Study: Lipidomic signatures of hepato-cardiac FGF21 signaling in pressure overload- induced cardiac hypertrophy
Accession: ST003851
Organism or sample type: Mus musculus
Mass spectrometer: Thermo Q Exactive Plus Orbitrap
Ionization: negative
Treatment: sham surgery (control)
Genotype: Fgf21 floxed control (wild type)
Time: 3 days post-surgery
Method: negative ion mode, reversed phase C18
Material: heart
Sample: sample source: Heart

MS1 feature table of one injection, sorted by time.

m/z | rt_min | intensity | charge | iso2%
656.886 | 19.04 | 9.8e4 | - | -
724.874 | 19.04 | 7.8e4 | - | -
257.005 | 19.05 | 6.7e4 | - | -
465.877 | 19.05 | 6.3e4 | - | -
396.892 | 19.06 | 1.3e5 | - | -
187.977 | 19.06 | 8.4e4 | - | -
329.902 | 19.07 | 1.3e5 | - | -
261.914 | 19.08 | 9.6e4 | - | -
326.887 | 19.08 | 7.8e4 | - | -
226.963 | 19.10 | 7.9e4 | - | -
301.956 | 19.11 | 1.1e5 | - | -
183.855 | 19.11 | 8.4e4 | - | -
356.915 | 19.11 | 8.4e4 | - | -
243.913 | 19.13 | 1.4e5 | - | -
478.830 | 19.13 | 1.3e5 | - | -
546.818 | 19.13 | 7.1e4 | 1 | -
511.867 | 19.14 | 6.2e4 | - | -
229.861 | 19.15 | 2.8e5 | - | -
222.840 | 19.15 | 2.0e5 | - | -
216.845 | 19.15 | 1.9e5 | - | -
201.849 | 19.15 | 1.3e5 | - | -
402.881 | 19.15 | 9.1e4 | - | -
341.941 | 19.15 | 8.7e4 | - | -
216.853 | 19.15 | 7.4e4 | - | -
230.861 | 19.15 | 7.2e4 | - | -
256.906 | 19.16 | 2.5e5 | - | -
417.876 | 19.16 | 2.4e5 | - | -
288.904 | 19.16 | 1.3e5 | - | -
213.851 | 19.16 | 8.1e4 | - | -
312.831 | 19.16 | 6.7e4 | - | -
212.910 | 19.17 | 2.7e5 | - | -
283.782 | 19.18 | 9.4e4 | - | -
228.853 | 19.18 | 6.7e4 | - | -
197.856 | 19.19 | 2.4e5 | - | -
287.898 | 19.19 | 7.6e4 | - | -
203.857 | 19.19 | 6.7e4 | - | -
300.777 | 19.19 | 6.4e4 | - | -
249.978 | 19.20 | 2.3e5 | - | -
235.926 | 19.20 | 1.6e5 | - | -
285.909 | 19.22 | 6.7e4 | - | -
418.876 | 19.23 | 7.8e4 | - | -
627.759 | 19.23 | 6.5e4 | - | -
212.910 | 19.24 | 2.8e5 | - | -
243.953 | 19.44 | 1.9e5 | - | -
174.955 | 19.75 | 2.4e5 | - | -
